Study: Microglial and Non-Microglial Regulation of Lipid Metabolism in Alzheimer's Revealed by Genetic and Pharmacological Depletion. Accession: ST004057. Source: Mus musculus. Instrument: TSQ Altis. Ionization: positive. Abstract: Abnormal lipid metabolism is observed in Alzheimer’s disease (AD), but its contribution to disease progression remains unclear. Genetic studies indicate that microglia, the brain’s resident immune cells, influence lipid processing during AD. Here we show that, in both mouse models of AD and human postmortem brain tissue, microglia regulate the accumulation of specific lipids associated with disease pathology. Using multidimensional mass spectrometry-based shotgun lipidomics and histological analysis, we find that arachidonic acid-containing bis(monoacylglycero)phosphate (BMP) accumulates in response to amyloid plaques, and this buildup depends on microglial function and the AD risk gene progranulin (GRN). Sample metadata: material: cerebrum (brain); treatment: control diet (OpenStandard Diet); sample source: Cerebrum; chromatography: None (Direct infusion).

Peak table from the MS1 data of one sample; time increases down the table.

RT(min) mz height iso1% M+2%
6.20 608.6 1.9e5 - -
6.21 644.3 2.1e5 - -
6.23 993.8 2.5e5 - -
6.23 989.9 2.5e5 - -
6.23 903.8 2.3e5 - -
6.23 640.1 2.1e5 - -
6.24 997.4 2.5e5 - -
6.24 644.0 1.7e5 - -
6.25 888.9 2.5e5 - -
6.25 926.9 1.8e5 - -
6.27 601.9 2.5e5 - -
6.27 936.0 2.4e5 - -
6.28 980.4 2.5e5 - -
6.28 611.8 2.2e5 - -
6.29 627.8 2.5e5 - -
6.31 979.9 2.5e5 - -
6.31 867.1 2.4e5 - -
6.32 954.8 2.4e5 - -
6.32 663.9 2.1e5 - -
6.36 893.0 2.4e5 - -
6.37 608.9 2.4e5 - -
6.40 902.0 2.5e5 - -
6.40 638.4 2.5e5 - -
6.40 610.2 2.4e5 - -
6.41 991.7 2.4e5 - -
6.41 934.7 2.3e5 - -
6.41 997.0 2.1e5 - -
6.43 988.0 2.4e5 - -
6.43 949.8 2.2e5 - -
6.45 607.5 2.0e5 - -
6.45 625.8 1.5e5 - -
6.47 992.8 2.5e5 - -
6.47 659.9 2.0e5 - -
6.48 639.7 2.5e5 - -
6.48 644.9 2.5e5 - -
6.48 962.2 2.5e5 - -
6.49 957.3 2.5e5 - -
6.49 662.0 2.3e5 - -
6.49 944.8 2.3e5 - -
6.51 966.0 2.0e5 - -
6.51 640.1 1.5e5 - -
6.52 610.4 2.3e5 - -
6.53 634.2 2.1e5 - -
6.55 642.7 2.0e5 - -
6.56 968.4 2.3e5 - -
6.56 650.0 2.2e5 - -
6.57 977.2 2.5e5 - -
6.59 904.1 2.5e5 - -
6.59 940.2 2.5e5 - -
6.60 949.3 2.5e5 - -
6.61 665.7 2.3e5 - -
6.64 981.3 2.4e5 - -
6.65 936.2 2.5e5 - -
6.67 977.5 2.5e5 - -
6.67 973.1 1.8e5 - -
6.68 662.2 2.2e5 - -
6.68 685.9 2.1e5 - -
6.68 625.8 1.7e5 - -
6.69 964.9 2.4e5 - -
6.71 996.1 2.3e5 - -
6.72 685.2 2.5e5 - -
6.72 619.8 2.3e5 - -
6.73 648.2 2.5e5 - -
6.73 908.0 2.4e5 - -
6.75 620.5 2.4e5 - -
6.75 616.9 2.3e5 - -
6.76 933.9 2.4e5 - -
6.77 644.4 2.4e5 - -
6.77 963.9 2.0e5 - -
6.79 952.0 2.5e5 - -
6.79 642.2 2.2e5 - -
6.79 919.1 2.2e5 - -
6.79 997.0 2.1e5 - -
6.79 608.0 1.9e5 - -
6.80 628.9 2.4e5 - -
6.80 975.9 2.4e5 - -
6.80 947.7 2.3e5 - -
6.80 634.5 2.3e5 - -
6.80 651.8 2.1e5 - -
6.80 644.0 1.9e5 - -
6.81 659.2 2.5e5 - -
6.81 640.5 2.4e5 - -
6.81 666.1 1.7e5 - -
6.83 958.9 2.4e5 - -
6.83 989.2 2.2e5 - -
6.83 888.0 2.1e5 - -
6.84 646.8 2.1e5 - -
6.84 873.2 1.7e5 - -
6.85 911.0 2.5e5 - -
6.85 997.5 2.4e5 - -
6.85 998.9 2.3e5 - -
6.87 934.9 2.4e5 - -
6.87 903.5 2.3e5 - -
6.87 665.2 2.1e5 - -
6.88 685.7 2.4e5 - -
6.88 981.2 2.1e5 - -
6.88 606.9 2.1e5 - -
6.89 961.2 2.5e5 - -
6.89 977.7 2.5e5 94 -
6.89 996.0 2.3e5 - -
6.89 627.7 2.3e5 - -
6.89 662.0 2.2e5 - -
6.91 923.8 2.5e5 - -
6.91 602.6 2.5e5 - -
6.91 990.0 2.3e5 - -
6.91 666.5 2.1e5 - -
6.92 603.8 2.5e5 - -
6.92 641.7 2.5e5 - -
6.92 638.5 2.4e5 - -
6.92 995.5 2.4e5 - -
6.92 972.8 2.3e5 - -
6.92 994.0 1.6e5 - -
6.93 912.1 2.5e5 - -
6.93 970.8 2.5e5 - -
6.93 635.2 2.3e5 - -
6.93 616.5 2.2e5 - -
6.95 918.2 2.4e5 - -
6.95 664.0 1.8e5 - -
6.96 956.7 2.5e5 - -
6.96 938.9 2.3e5 - -
6.97 981.7 2.5e5 - -
6.97 946.0 2.4e5 - -
6.97 993.0 2.2e5 - -
6.97 686.1 2.2e5 - -
6.97 976.7 2.2e5 - -
6.97 928.3 2.0e5 - -
6.97 986.2 2.0e5 - -
6.97 934.2 1.9e5 - -
6.99 689.7 2.5e5 - -
6.99 963.8 2.5e5 - -
6.99 912.9 2.4e5 - -
7.00 979.6 2.1e5 - -
9.04 589.2 2.4e5 - -
9.04 980.5 2.4e5 - -
9.04 407.2 2.3e5 - -
9.04 385.1 2.3e5 - -
9.04 594.5 2.2e5 - -
9.04 504.3 1.6e5 - -
9.07 601.8 2.3e5 - -
9.07 983.8 2.2e5 - -
9.07 975.9 1.9e5 - -
9.07 492.2 1.9e5 - -
9.07 665.6 1.8e5 - -
9.09 648.7 2.4e5 - -
9.09 399.2 2.3e5 - -
9.09 472.2 2.1e5 - -
9.09 455.1 2.1e5 - -
9.09 371.1 2.1e5 - -
9.09 570.4 2.0e5 - -
9.09 919.2 1.8e5 - -
9.09 473.2 1.8e5 - -
9.09 495.2 1.8e5 - -
9.11 890.0 2.5e5 - -
9.11 573.4 2.5e5 - -
9.11 471.1 2.4e5 - -
9.11 478.2 2.3e5 - -
9.11 450.3 2.2e5 - -
9.11 931.2 2.2e5 93 -
9.11 401.1 2.1e5 - -
9.11 475.2 1.9e5 - -
9.11 671.9 1.8e5 - -
9.11 398.2 1.8e5 - -
9.11 658.2 1.6e5 - -
9.13 429.1 2.3e5 - -
9.13 544.2 2.2e5 - -
9.13 927.4 1.9e5 - -
9.13 598.1 1.9e5 - -
9.13 506.3 1.9e5 - -
9.13 392.2 1.8e5 - -
9.13 975.2 1.7e5 - -
9.13 482.3 1.5e5 - -
9.15 949.2 2.3e5 - -
9.15 583.4 2.3e5 - -
9.15 511.2 1.9e5 - -
9.15 987.1 1.9e5 - -
9.15 610.5 1.7e5 - -
9.15 556.4 1.5e5 - -
9.15 452.1 1.4e5 - -
9.17 524.1 2.4e5 - -
9.17 445.2 2.4e5 - -
9.17 827.8 2.4e5 - -
9.17 441.2 2.3e5 - -
9.17 706.3 2.1e5 - -
9.17 534.3 2.0e5 - -
9.17 594.2 1.9e5 - -
9.17 664.0 1.8e5 - -
9.17 539.2 1.8e5 - -
9.17 979.3 1.7e5 - -
9.20 419.2 2.4e5 - -
9.20 483.2 2.1e5 - -
9.20 959.3 2.0e5 - -
9.20 415.2 1.9e5 - -
9.22 403.2 2.4e5 - -
9.22 488.2 2.3e5 - -
9.22 395.1 2.3e5 - -
9.22 686.5 2.0e5 - -
9.22 929.5 1.9e5 - -
9.22 576.5 1.9e5 - -
9.22 496.4 1.3e5 - -
9.24 916.6 2.3e5 - -
9.24 486.3 2.0e5 - -
9.26 889.5 2.1e5 - -
9.26 561.4 2.1e5 - -
9.26 489.2 2.1e5 - -
9.26 552.3 2.0e5 - -
9.26 555.2 1.7e5 - -
9.26 992.8 1.7e5 - -
9.26 608.2 1.5e5 - -
9.28 589.6 2.3e5 - -
9.28 942.7 2.0e5 - -
9.28 620.3 1.9e5 - -
9.28 907.5 1.9e5 - -
9.28 577.2 1.9e5 - -
9.28 586.5 1.9e5 - -
9.28 610.0 1.8e5 - -
9.28 985.5 1.6e5 - -
9.28 607.2 1.6e5 - -
9.31 427.2 2.2e5 - -
9.31 718.8 2.1e5 - -
9.31 921.6 1.9e5 - -
9.31 939.2 1.8e5 - -
9.31 655.9 1.6e5 - -
9.33 707.0 2.5e5 - -
9.33 645.4 2.4e5 - -
9.33 604.5 2.3e5 - -
9.33 892.1 2.1e5 - -
9.33 927.8 2.0e5 - -
9.33 672.2 1.8e5 - -
9.33 967.8 1.8e5 - -
9.33 564.4 1.7e5 - -
9.33 454.2 1.6e5 - -
9.35 538.3 2.5e5 - -
9.35 688.0 2.4e5 - -
9.35 389.1 2.4e5 - -
9.35 635.1 2.2e5 - -
9.35 654.9 2.2e5 - -
9.35 638.3 1.8e5 - -
9.35 582.1 1.8e5 - -
9.35 626.2 1.8e5 - -
9.35 558.4 1.7e5 - -
9.35 955.4 1.6e5 - -
9.35 650.4 1.6e5 - -
9.37 597.5 2.0e5 - -
9.37 464.2 1.6e5 - -
9.37 475.1 1.5e5 - -
9.39 611.6 2.2e5 - -
9.39 443.2 2.1e5 - -
9.39 646.3 2.1e5 - -
9.39 956.0 2.0e5 - -
9.39 982.4 1.9e5 - -
9.39 909.9 1.8e5 - -
9.39 901.1 1.7e5 - -
9.39 664.3 1.6e5 - -
9.39 452.1 1.6e5 - -
9.41 890.7 2.3e5 - -
9.41 659.2 2.3e5 - -
9.41 523.2 2.2e5 - -
9.41 912.6 2.1e5 - -
9.41 993.7 1.9e5 - -
9.41 598.3 1.7e5 - -
9.41 671.4 1.7e5 - -
9.41 988.3 1.6e5 - -
9.41 643.4 1.6e5 - -
9.41 990.4 1.6e5 - -
9.44 677.4 2.4e5 - -
9.44 880.5 2.3e5 - -
9.44 825.2 2.2e5 - -
9.44 685.6 2.0e5 - -
9.44 661.1 1.9e5 - -
9.44 907.0 1.9e5 - -
9.44 944.4 1.8e5 - -
9.44 591.1 1.8e5 - -
9.46 357.1 2.3e5 - -
9.46 880.2 2.2e5 - -
9.46 873.6 2.1e5 - -
9.46 962.8 2.1e5 - -
9.46 587.4 2.1e5 - -
9.46 634.4 2.0e5 - -
9.46 559.3 2.0e5 - -
9.46 958.7 1.9e5 - -
9.46 918.7 1.9e5 - -
9.46 909.4 1.8e5 - -
9.46 560.3 1.7e5 - -
9.48 481.2 2.5e5 - -
9.48 639.0 2.4e5 - -
9.48 920.4 2.0e5 - -
9.48 910.3 1.9e5 - -
9.48 985.0 1.7e5 - -
9.48 636.0 1.6e5 - -
9.48 398.2 1.4e5 - -
9.50 874.7 2.4e5 - -
9.50 930.0 2.4e5 - -
9.50 837.1 2.3e5 - -
9.50 589.3 2.1e5 - -
9.50 867.5 2.0e5 - -
9.50 649.6 2.0e5 - -
9.50 662.4 1.9e5 - -
9.50 949.6 1.8e5 - -
9.50 941.9 1.7e5 - -
9.50 927.1 1.7e5 - -
9.50 908.0 1.7e5 - -
9.50 977.6 1.6e5 - -
9.52 702.6 2.4e5 - -
9.52 721.1 2.3e5 - -
9.52 970.6 2.2e5 - -
9.52 669.6 2.1e5 - -
9.52 597.2 2.1e5 - -
9.52 665.1 1.8e5 - -
9.52 584.9 1.5e5 - -
9.52 400.2 1.3e5 - -
9.54 691.5 2.5e5 - -
9.54 625.0 2.5e5 - -
9.54 904.6 2.2e5 - -
9.54 438.2 2.1e5 - -
9.54 603.1 2.1e5 - -
9.54 658.5 1.7e5 - -
9.57 853.2 2.2e5 - -
9.57 904.2 2.0e5 - -
9.57 951.7 1.9e5 - -
9.57 705.8 1.8e5 - -
9.57 615.7 1.8e5 - -
9.57 462.3 1.7e5 - -
9.57 991.8 1.7e5 - -
9.57 534.2 1.6e5 - -
9.59 651.2 2.3e5 - -
9.59 618.5 2.1e5 - -
9.59 939.7 2.0e5 - -
9.59 559.9 1.9e5 - -
9.59 943.4 1.4e5 - -
9.61 637.2 2.3e5 - -
9.61 900.0 2.1e5 - -
9.61 972.2 2.1e5 - -
9.61 906.6 1.9e5 - -
9.61 919.6 1.8e5 - -
9.61 997.7 1.8e5 - -
9.63 970.4 2.4e5 - -
9.63 895.9 2.0e5 - -
9.63 668.4 1.9e5 - -
9.63 639.6 1.8e5 - -
9.63 542.2 1.8e5 - -
9.63 953.6 1.8e5 - -
9.63 426.3 1.7e5 - -
9.63 585.3 1.5e5 - -
9.63 472.2 1.5e5 - -
9.65 567.1 2.5e5 - -
9.65 875.7 2.1e5 - -
9.65 950.3 1.8e5 - -
9.65 590.0 1.7e5 - -
9.65 499.2 1.3e5 - -
9.67 690.1 2.5e5 - -
9.67 715.6 2.2e5 - -
9.67 889.6 2.0e5 - -
9.67 963.7 1.7e5 - -
9.67 450.3 1.5e5 - -
9.67 468.1 1.4e5 - -
9.67 448.2 1.3e5 - -
9.67 514.3 1.2e5 - -
9.70 601.5 2.3e5 - -
9.70 657.6 1.9e5 - -
9.70 884.2 1.9e5 - -
9.70 923.4 1.7e5 - -
9.70 933.6 1.7e5 - -
9.70 635.0 1.7e5 - -
9.70 984.9 1.5e5 - -
9.70 640.6 1.4e5 - -
9.72 630.8 2.1e5 - -
9.72 626.9 1.9e5 - -
9.72 685.5 1.8e5 - -
9.72 410.2 1.7e5 - -
9.72 583.4 1.7e5 - -
9.72 556.7 1.7e5 - -
9.72 976.1 1.6e5 - -
9.72 656.5 1.6e5 - -
9.72 513.1 1.3e5 - -
9.72 678.7 1.3e5 - -
9.74 898.8 2.5e5 - -
9.74 567.6 2.4e5 - -
9.74 641.7 2.3e5 - -
9.74 910.4 1.9e5 - -
9.74 635.6 1.8e5 - -
9.74 522.2 1.8e5 - -
9.74 890.5 1.8e5 - -
9.74 667.6 1.7e5 - -
9.74 956.6 1.7e5 - -
9.74 558.0 1.6e5 - -
9.74 979.6 1.5e5 - -
9.74 983.5 1.4e5 - -
9.74 504.2 1.2e5 - -
9.76 745.3 2.5e5 - -
9.76 600.4 2.1e5 - -
9.76 859.1 2.0e5 - -
9.76 893.2 1.9e5 - -
9.76 935.6 1.9e5 - -
9.76 594.3 1.9e5 - -
9.76 921.7 1.8e5 - -
9.76 957.5 1.7e5 - -
9.76 988.9 1.7e5 - -
9.76 602.4 1.6e5 - -
9.76 987.6 1.5e5 - -
9.78 609.4 2.2e5 - -
